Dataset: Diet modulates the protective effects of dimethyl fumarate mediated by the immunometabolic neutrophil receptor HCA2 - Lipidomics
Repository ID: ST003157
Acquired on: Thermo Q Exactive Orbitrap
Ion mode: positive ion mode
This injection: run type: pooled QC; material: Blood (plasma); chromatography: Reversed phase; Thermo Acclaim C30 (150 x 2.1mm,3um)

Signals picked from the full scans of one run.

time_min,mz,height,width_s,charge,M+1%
26.92,690.6198,3.1e5,6,1,50
28.98,695.5749,4.8e5,9,1,54
28.98,876.8026,3.6e5,9,1,55
28.98,874.7873,3.2e5,9,1,56
28.98,881.7583,2.3e5,9,1,55
28.98,879.7422,2.3e5,9,1,75
29.43,695.5747,3.2e5,6,1,48
29.43,369.3516,3.0e5,6,1,27
29.43,876.8019,2.8e5,6,1,58
29.98,695.5745,3.2e5,6,1,51
29.98,876.8021,2.4e5,7,1,60
30.76,695.5742,3.2e5,6,1,46
31.02,695.5742,2.4e5,5,1,48
31.84,874.7861,5.0e5,6,1,51
31.84,695.5742,4.9e5,6,1,57
31.84,876.8008,4.4e5,6,1,69
31.84,881.7578,3.7e5,6,1,43
31.84,879.7409,3.4e5,6,-,-
31.84,900.8030,3.0e5,6,1,58
31.84,898.7874,2.8e5,6,1,50
31.84,872.7708,2.5e5,7,-,-
33.60,695.5731,6.2e5,6,1,44
33.60,876.8001,5.3e5,6,1,57
33.60,874.7851,4.8e5,6,1,63
33.60,369.3509,4.7e5,6,1,29
33.60,902.8168,3.5e5,6,1,60
33.60,879.7404,3.2e5,7,1,67
33.60,881.7563,3.0e5,6,1,59
33.60,900.8015,3.0e5,6,1,62
33.60,898.7868,2.7e5,6,-,-
33.60,872.7702,2.7e5,9,-,-
33.60,690.6178,2.4e5,7,-,-
34.26,876.8007,2.4e5,6,1,65
34.26,695.5739,2.3e5,6,-,-
35.43,876.7989,1.2e6,5,1,61
35.43,874.7836,1.2e6,5,1,59
35.43,695.5722,1.2e6,5,-,-
35.43,369.3504,1.0e6,5,-,-
35.43,900.7993,7.9e5,5,1,59
35.43,902.8150,7.4e5,5,1,63
35.43,898.7848,6.8e5,7,-,-
35.43,881.7545,6.6e5,5,1,52
35.43,879.7387,6.2e5,5,-,-
35.43,848.7683,4.8e5,5,-,-
35.43,524.5223,4.1e5,456,-,-
35.43,905.7540,3.8e5,5,-,-
35.43,850.7831,3.4e5,7,-,-
35.43,907.7701,3.3e5,5,1,67
35.43,758.5681,2.8e5,5,1,44
35.43,786.5992,2.7e5,5,1,56
35.43,520.5273,2.6e5,399,1,42
35.43,521.5121,2.5e5,873,-,-
35.43,760.5829,2.3e5,5,-,-
35.88,552.5536,5.0e5,446,-,-
36.17,636.6475,2.3e5,400,-,-
36.19,464.4646,5.6e5,459,-,-
36.32,492.4960,5.0e5,446,-,-
36.32,580.5848,3.4e5,420,-,-
36.32,608.6161,2.8e5,408,1,49
36.67,495.9043,2.6e5,12,-,-
36.67,876.8005,2.4e5,4,1,51
36.70,509.9204,2.3e5,337,-,-
36.74,852.8524,9.6e5,9,1,8
36.74,702.8621,9.0e5,9,1,9
36.74,716.8777,9.0e5,9,1,9
36.74,566.8873,8.8e5,9,1,7
36.74,634.8746,8.7e5,9,1,8
36.74,920.8399,8.7e5,9,1,15
36.74,988.8275,8.5e5,9,-,-
36.74,648.8903,8.3e5,9,1,9
36.74,784.8648,8.0e5,9,1,12
36.74,770.8492,7.7e5,9,1,11
36.74,580.9030,7.5e5,9,1,12
36.74,256.2991,7.4e5,10,1,19
36.74,498.8999,7.4e5,9,1,7
36.74,1056.8144,7.3e5,9,1,23
36.74,838.8368,7.3e5,9,1,13
36.74,430.9126,7.2e5,9,1,7
36.74,906.8239,7.0e5,9,1,14
36.74,974.8113,6.4e5,9,1,14
36.74,1124.8025,5.9e5,9,1,24
36.74,444.9283,5.8e5,9,1,8
36.74,512.9157,5.8e5,9,1,11
36.74,1042.7988,5.8e5,9,1,18
36.74,1192.7897,4.7e5,9,1,23
36.74,866.8687,4.5e5,9,1,16
36.74,934.8565,4.0e5,9,-,-
36.74,1110.7863,3.9e5,9,1,24
36.74,1002.8440,3.9e5,9,1,18
36.74,730.8935,3.6e5,9,-,-
36.74,1260.7771,3.4e5,9,-,-
36.74,1070.8316,3.3e5,9,1,21
36.74,1138.8193,3.0e5,9,1,29
36.74,798.8805,2.9e5,9,-,-
36.74,1178.7742,2.9e5,9,-,-
36.74,594.9188,2.8e5,9,-,-
36.74,662.9060,2.8e5,9,-,-
36.74,1206.8078,2.6e5,9,-,-
36.74,1328.7639,2.6e5,9,-,-
36.74,1274.7942,2.3e5,9,1,44
36.74,526.9309,2.3e5,9,-,-
36.74,458.9440,2.3e5,9,-,-
36.74,947.8248,2.3e5,13,-,-
36.74,509.8839,2.2e5,64,-,-
36.74,1246.7599,2.2e5,9,-,-
36.79,331.0445,3.3e5,8,-,-
36.79,411.0936,2.5e5,12,1,25
